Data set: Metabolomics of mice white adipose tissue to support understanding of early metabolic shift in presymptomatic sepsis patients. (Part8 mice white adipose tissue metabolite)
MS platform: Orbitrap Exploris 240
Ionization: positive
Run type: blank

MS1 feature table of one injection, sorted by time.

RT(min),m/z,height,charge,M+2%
7.27,493.650,1.8e5,-,-
7.27,118.979,1.2e5,-,-
7.27,102.128,1.0e5,-,-
7.28,93.070,4.1e5,-,-
7.28,167.055,3.7e5,-,-
7.28,149.045,3.1e5,-,-
7.28,142.123,3.1e5,-,-
7.28,193.122,2.2e5,-,-
7.29,171.102,4.4e5,-,-
7.29,227.040,4.1e5,-,-
7.29,123.117,3.5e5,-,-
7.29,239.058,3.2e5,-,-
7.29,200.107,2.1e5,-,-
7.29,121.101,1.1e5,-,-
7.29,85.065,1.1e5,-,-
7.30,173.961,1.5e5,-,-
7.31,226.191,4.1e5,-,-
7.32,173.117,4.1e5,-,-
7.32,154.123,2.8e5,-,-
7.32,187.133,2.2e5,-,-
7.32,86.096,1.9e5,-,-
7.32,245.100,1.7e5,-,-
7.33,75.044,1.6e5,-,-
7.34,382.837,1.7e5,-,-
7.37,783.698,3.2e5,-,-
7.39,783.563,3.4e5,-,-
7.40,85.065,3.9e5,-,-
7.40,758.543,2.1e5,-,-
7.41,123.080,2.0e5,-,-
7.42,901.351,3.3e5,-,-
7.42,169.122,2.8e5,-,-
7.42,774.925,2.6e5,-,-
7.42,187.133,2.2e5,-,-
7.43,199.181,3.1e5,-,-
7.43,816.502,3.0e5,-,-
7.46,211.133,2.0e5,-,-
7.50,167.107,4.0e5,-,-
7.52,824.682,2.3e5,-,-
7.52,167.091,1.9e5,-,-
7.53,293.196,4.4e5,-,-
7.53,100.076,2.4e5,-,-
7.55,88.022,4.1e5,-,-
7.55,801.074,2.8e5,-,-
7.55,84.960,1.8e5,-,-
7.56,279.051,1.6e5,-,-
7.57,123.080,2.2e5,-,-
7.58,239.059,3.0e5,-,-
7.58,215.164,2.4e5,-,-
7.60,684.417,4.5e5,-,-
7.60,728.443,4.2e5,-,-
7.60,227.127,3.1e5,-,-
7.60,179.143,2.9e5,-,-
7.61,226.141,1.9e5,-,-
7.61,196.170,1.6e5,-,-
7.62,238.179,3.5e5,-,-
7.62,225.110,2.9e5,-,-
7.62,217.143,2.6e5,-,-
7.62,198.185,2.0e5,-,-
7.63,213.149,2.7e5,-,-
7.64,591.180,4.4e5,2,-
7.65,271.190,2.7e5,-,-
7.66,187.133,4.1e5,-,-
7.66,201.149,3.3e5,-,-
7.66,209.115,2.7e5,-,-
7.66,137.096,2.7e5,-,-
7.66,311.183,2.2e5,-,-
7.66,232.191,1.9e5,-,-
7.66,239.164,1.8e5,-,-
7.66,251.200,1.6e5,-,-
7.67,256.191,2.3e5,-,-
7.67,240.196,2.1e5,-,-
7.67,173.117,2.1e5,-,-
7.67,227.164,2.0e5,-,-
7.67,384.295,1.4e5,-,-
7.67,179.064,1.3e5,-,-
7.70,239.128,3.0e5,-,-
7.70,245.100,1.9e5,-,-
7.70,169.086,1.6e5,-,-
7.71,353.266,1.7e5,-,-
7.71,365.303,1.5e5,-,-
7.72,198.185,3.6e5,-,-
7.72,235.169,2.6e5,-,-
7.72,226.951,1.9e5,-,-
7.74,90.977,4.1e5,-,-
7.75,246.222,4.0e5,-,-
7.75,203.086,3.7e5,-,-
7.75,137.096,2.7e5,-,-
7.75,382.837,2.5e5,-,-
7.75,115.075,2.3e5,-,-
7.75,450.825,1.8e5,-,-
7.76,97.101,3.9e5,-,-
7.76,151.148,3.5e5,-,-
7.76,133.101,2.7e5,-,-
7.76,107.086,1.9e5,-,-
7.76,116.107,1.7e5,-,-
7.77,121.101,2.2e5,-,-
7.77,97.065,2.1e5,-,-
7.78,658.288,3.1e5,-,-
7.78,130.159,2.5e5,-,-
7.79,195.138,3.5e5,-,-
7.79,279.093,2.6e5,-,-
7.79,123.080,2.4e5,-,-
7.82,269.175,2.2e5,-,-
7.82,119.959,1.6e5,-,-
7.82,196.170,1.6e5,-,-
7.82,217.106,1.5e5,-,-
7.83,183.138,3.0e5,-,-
7.83,229.143,1.6e5,-,-
7.84,215.164,3.8e5,-,-
7.84,241.141,3.7e5,-,-
7.84,201.148,3.2e5,-,-
7.85,197.154,3.3e5,-,-
7.85,137.132,3.1e5,-,-
7.86,237.146,4.2e5,-,-
7.86,102.091,3.6e5,-,-
7.86,185.154,2.7e5,-,-
7.86,99.044,1.9e5,-,-
7.86,226.141,1.6e5,-,-
7.87,281.174,2.2e5,-,-
7.87,211.144,1.6e5,-,-
7.87,173.078,1.5e5,-,-
7.89,244.206,4.4e5,-,-
7.89,176.989,4.3e5,-,-
7.89,268.238,1.7e5,-,-
7.89,325.199,1.4e5,-,-
7.90,369.384,2.7e5,-,-
7.90,207.174,1.7e5,-,-
7.90,168.919,1.3e5,-,-
7.90,102.128,1.2e5,-,-
7.91,308.186,4.2e5,-,-
7.91,253.143,1.7e5,-,-
7.91,385.638,1.6e5,-,-
7.91,128.071,1.2e5,-,-
7.91,685.436,1.2e5,-,-
7.91,115.075,1.2e5,-,-
7.93,169.086,1.5e5,-,-
7.93,130.086,1.1e5,-,-
7.93,139.112,1.0e5,-,-
7.94,210.185,2.5e5,-,-
7.94,179.143,1.7e5,-,-
7.94,286.201,1.5e5,-,-
7.94,225.185,1.2e5,-,-
7.94,288.922,9.4e4,-,-
7.95,304.894,4.1e5,-,-
7.95,183.174,1.6e5,-,-
7.95,172.153,1.3e5,-,-
7.95,181.159,1.3e5,-,-
7.96,221.154,1.4e5,-,-
7.96,88.112,1.3e5,-,-
7.96,271.227,1.1e5,-,-
7.97,396.274,3.3e5,-,-
7.97,340.348,2.7e5,-,-
7.97,317.172,1.9e5,-,-
7.97,311.185,1.8e5,-,-
7.97,221.117,1.7e5,-,-
7.97,283.190,1.5e5,-,-
7.97,255.195,1.2e5,-,-
7.97,432.280,1.1e5,-,-
7.98,277.179,4.2e5,-,-
7.98,187.148,3.2e5,-,-
7.98,205.159,2.8e5,-,-
7.98,255.136,2.1e5,-,-
7.98,179.107,1.8e5,-,-
7.98,71.086,1.5e5,-,-
7.98,85.065,1.3e5,-,-
7.99,427.317,3.2e5,-,-
7.99,449.299,1.8e5,-,-
7.99,91.054,1.0e5,-,-
7.99,248.900,8.9e4,-,-
8.00,223.169,2.6e5,-,-
8.00,240.196,1.9e5,-,-
8.00,123.055,9.8e4,-,-
8.01,213.148,3.8e5,-,-
8.01,236.907,3.1e5,-,-
8.01,267.195,2.6e5,-,-
8.01,213.185,2.6e5,-,-
8.01,307.188,2.4e5,-,-
8.01,245.100,2.1e5,-,-
8.01,277.201,2.0e5,-,-
8.01,241.143,2.0e5,-,-
8.01,174.128,1.4e5,-,-
8.01,139.112,1.4e5,-,-
8.01,301.141,1.3e5,-,-
8.01,136.022,1.2e5,-,-
8.01,173.117,1.2e5,-,-
8.02,318.281,4.2e5,-,-
8.02,490.264,3.6e5,-,-
8.02,355.246,3.1e5,-,-
8.02,285.206,2.9e5,-,-
8.02,297.242,2.4e5,-,-
8.02,123.092,1.0e5,-,-
8.04,313.077,3.0e5,-,-
8.04,238.141,2.2e5,-,-
8.04,279.232,2.1e5,-,-
8.04,297.046,2.1e5,-,-
8.04,215.093,1.1e5,-,-
8.05,198.185,2.6e5,-,-
8.05,99.044,1.1e5,-,-
8.05,427.267,8.5e4,-,-
8.06,359.316,2.2e5,-,-
8.06,399.236,9.6e4,-,-
8.06,332.860,9.4e4,-,-
8.07,384.274,3.5e5,-,-
8.07,210.185,2.7e5,-,-
8.07,217.106,1.6e5,-,-
8.07,280.162,8.1e4,-,-
8.08,281.138,4.2e5,-,-
8.08,381.298,4.2e5,-,-
8.08,488.301,3.9e5,-,-
8.08,173.154,3.7e5,-,-
8.08,319.175,3.6e5,-,-
8.08,453.168,3.5e5,-,-
8.08,184.170,3.2e5,-,-
8.08,548.322,2.8e5,-,-
8.08,458.235,2.6e5,-,-
8.08,441.208,1.9e5,-,-
8.08,117.091,1.4e5,-,-
8.08,378.813,1.3e5,-,-
8.08,146.974,1.1e5,-,-
8.08,233.175,1.1e5,-,-
8.08,322.952,1.0e5,-,-
8.08,368.425,9.2e4,-,-
8.08,127.112,8.9e4,-,-
8.08,190.077,8.5e4,-,-
8.08,364.834,8.2e4,-,-
8.09,620.364,3.4e5,-,-
8.09,271.188,2.5e5,-,-
8.09,115.112,2.0e5,-,-
8.09,241.180,1.2e5,-,-
8.10,254.211,3.9e5,-,-
8.11,217.068,1.1e5,-,-
8.11,120.102,1.1e5,-,-
8.11,267.157,1.1e5,-,-
8.12,225.128,4.4e5,-,-
8.12,283.188,3.0e5,-,-
8.12,243.195,1.8e5,-,-
8.12,175.148,1.5e5,-,-
8.12,229.199,1.4e5,-,-
8.12,96.044,1.1e5,-,-
8.12,413.266,1.1e5,-,-
8.13,253.180,4.2e5,-,-
8.13,143.070,4.1e5,-,-
8.13,331.217,3.7e5,-,-
8.13,111.044,3.0e5,-,-
8.13,314.850,3.0e5,-,-
8.13,377.300,2.8e5,-,-
8.13,226.217,1.7e5,-,-
8.13,115.075,1.3e5,-,-
8.13,128.107,9.9e4,-,-
8.13,285.206,8.7e4,-,-
8.14,706.328,4.2e5,1,-
8.14,153.127,3.7e5,-,-
8.14,177.127,3.6e5,-,-
8.14,135.117,3.2e5,-,-
8.14,253.141,2.9e5,-,-
8.14,200.237,2.8e5,-,-
8.14,149.132,2.6e5,-,-
8.14,153.091,1.6e5,-,-
8.14,141.091,1.4e5,-,-
8.14,139.075,1.1e5,-,-
8.14,93.070,8.2e4,-,-
8.16,294.206,3.8e5,-,-
8.16,219.174,2.6e5,-,-
8.16,149.060,2.6e5,-,-
8.16,294.183,2.2e5,-,-
8.16,239.200,1.9e5,-,-
8.16,573.353,1.5e5,-,-
8.16,167.143,1.2e5,-,-
8.16,315.135,9.7e4,-,-
8.16,282.279,8.3e4,-,-
8.17,283.263,2.3e5,-,-
8.17,272.258,2.0e5,-,-
8.17,191.143,1.9e5,-,-
8.17,604.368,1.2e5,-,-
8.17,151.112,1.2e5,-,-
8.17,197.190,1.0e5,-,-
8.18,387.193,3.7e5,-,-
8.18,182.009,2.1e5,-,-
8.18,116.986,1.8e5,-,-
8.18,113.096,1.3e5,-,-
8.18,233.190,1.3e5,-,-
8.19,247.227,1.3e5,-,-
8.19,298.877,1.2e5,-,-
8.19,136.062,9.8e4,-,-
8.19,341.305,8.9e4,-,-
8.19,177.164,7.7e4,-,-
8.20,87.077,2.4e5,-,-
8.20,298.207,9.4e4,-,-
8.21,451.353,3.0e5,-,-
8.21,252.172,2.9e5,-,-
8.21,356.186,2.3e5,-,-
8.21,219.138,1.5e5,-,-
8.21,137.096,1.1e5,-,-
8.21,241.216,8.5e4,-,-
8.22,223.075,3.9e5,-,-
8.22,363.099,2.0e5,-,-
8.22,358.222,1.9e5,-,-
8.22,115.039,1.3e5,-,-
8.23,230.248,4.3e5,-,-
8.23,217.162,1.9e5,-,-
8.23,282.884,9.7e4,-,-
8.24,129.127,3.0e5,-,-
8.24,237.079,2.8e5,-,-
8.24,98.096,1.1e5,-,-
8.25,251.200,2.5e5,-,-
8.25,84.081,1.2e5,-,-
8.25,88.112,1.2e5,-,-
8.25,521.328,1.0e5,-,-
8.25,89.071,9.4e4,-,-
8.27,580.364,4.1e5,-,-
8.27,624.391,3.2e5,-,-
8.27,343.209,2.7e5,-,-
8.27,342.170,2.2e5,-,-
8.27,173.081,2.0e5,-,-
8.27,296.220,1.8e5,-,-
8.28,281.051,3.1e5,-,-
8.28,225.043,2.8e5,-,-
8.28,428.891,2.4e5,-,-
8.28,452.870,2.3e5,-,-
8.28,454.867,2.1e5,-,-
8.28,565.354,9.4e4,-,-
8.29,832.506,4.0e5,-,-
8.29,290.209,2.2e5,-,-
8.29,194.115,1.9e5,-,-
8.29,425.363,1.1e5,-,-
8.29,195.102,1.0e5,-,-
8.29,366.865,8.3e4,-,-
8.30,612.374,3.5e5,-,-
8.31,337.271,3.6e5,-,-
8.31,87.084,2.2e5,-,-
8.31,257.248,9.7e4,-,-
8.31,332.860,8.8e4,-,-
8.32,167.143,3.5e5,-,-
8.32,711.440,2.9e5,2,-
8.32,221.190,1.2e5,-,-
8.32,215.093,1.1e5,-,-
8.32,111.080,1.0e5,-,-
8.33,279.195,2.8e5,-,-
8.33,149.132,2.4e5,-,-
8.33,267.157,2.2e5,-,-
8.33,733.453,1.2e5,-,-
8.33,236.072,1.1e5,-,-
8.33,565.567,1.0e5,-,-
8.34,135.117,3.9e5,-,-
8.34,153.127,2.7e5,-,-
8.34,121.101,1.5e5,-,-
8.34,100.112,1.2e5,-,-
8.34,315.289,1.0e5,-,-
8.35,315.157,3.6e5,-,-
8.35,348.217,1.9e5,-,-
8.35,222.112,1.8e5,-,-
8.35,244.227,1.1e5,-,-
8.35,444.807,1.1e5,-,-
8.35,244.191,1.0e5,-,-
8.35,372.892,9.8e4,-,-
8.35,200.128,8.5e4,-,-
8.36,920.557,4.4e5,1,-
8.36,272.258,4.1e5,-,-
8.36,288.253,2.8e5,-,-
8.36,277.180,2.8e5,-,-
8.36,964.585,2.8e5,-,-
8.36,237.185,2.5e5,-,-
8.36,133.086,1.5e5,-,-
8.36,333.300,1.2e5,-,-
8.36,128.071,1.2e5,-,-
8.36,298.207,1.1e5,-,-
8.36,91.054,1.0e5,-,-
8.36,427.267,9.3e4,-,-
8.36,499.314,9.0e4,-,-
8.36,282.883,8.9e4,-,-
8.36,134.959,8.8e4,-,-
8.36,600.697,8.6e4,-,-
8.37,119.034,4.2e5,-,-
8.37,101.023,3.9e5,-,-
8.37,392.243,3.1e5,-,-
8.37,416.756,2.7e5,-,-
8.37,460.781,2.5e5,-,-
8.37,307.248,2.5e5,-,-
8.37,157.086,2.2e5,-,-
8.37,394.743,2.2e5,-,-
8.37,115.039,2.2e5,-,-
8.37,283.175,1.2e5,-,-
8.37,654.259,1.1e5,-,-
8.37,89.071,9.1e4,-,-
8.37,70.065,8.2e4,-,-
8.39,211.169,3.9e5,-,-
8.39,269.173,3.4e5,-,-
8.39,512.795,1.0e5,-,-
8.39,313.237,9.8e4,-,-
8.39,137.096,9.5e4,-,-
8.39,386.135,7.7e4,-,-
8.40,358.222,1.6e5,-,-
8.41,367.257,4.4e5,-,-
8.41,288.922,1.3e5,-,-
8.41,241.180,6.4e4,-,-
8.42,298.201,2.2e5,-,-
8.42,387.214,6.6e4,-,-
8.43,330.227,3.4e5,-,-
8.43,698.264,2.5e5,-,-
8.43,86.060,2.5e5,-,-
